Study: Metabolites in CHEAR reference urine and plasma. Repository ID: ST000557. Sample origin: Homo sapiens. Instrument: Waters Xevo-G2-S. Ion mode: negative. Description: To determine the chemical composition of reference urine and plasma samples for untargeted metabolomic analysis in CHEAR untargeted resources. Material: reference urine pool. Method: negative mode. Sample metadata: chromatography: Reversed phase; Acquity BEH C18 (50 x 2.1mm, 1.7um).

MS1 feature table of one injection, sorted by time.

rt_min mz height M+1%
2.63 432.999 5.1e3 -
2.63 322.992 4.4e3 -
2.63 621.014 4.2e3 -
2.63 775.026 3.8e3 -
2.63 460.995 3.2e3 -
2.65 361.101 2.0e4 -
2.65 366.996 4.2e3 -
2.65 527.004 3.8e3 -
2.66 285.062 2.7e4 -
2.66 338.089 2.2e4 -
2.66 264.055 1.3e4 -
2.66 146.082 1.1e4 -
2.66 196.074 7.1e3 -
2.66 413.010 4.4e3 -
2.66 859.035 4.0e3 -
2.66 845.032 3.2e3 -
2.68 238.077 1.7e4 -
2.70 305.055 2.1e4 -
2.70 613.359 1.4e4 -
2.70 325.082 1.1e4 -
2.70 375.131 1.1e4 -
2.70 413.107 1.0e4 -
2.70 419.155 3.2e3 -
2.72 166.016 2.8e4 -
2.72 356.098 2.2e4 -
2.72 248.023 1.4e4 -
2.72 583.313 1.2e4 -
2.72 200.104 8.3e3 -
2.72 527.287 8.2e3 -
2.72 465.196 7.2e3 -
2.72 415.089 7.2e3 -
2.72 399.130 5.0e3 -
2.73 624.339 3.2e4 36
2.73 267.073 2.3e4 -
2.73 158.847 1.5e4 -
2.73 166.833 8.8e3 -
2.73 329.087 8.7e3 -
2.73 463.057 8.2e3 -
2.73 335.044 7.9e3 -
2.73 272.104 7.0e3 -
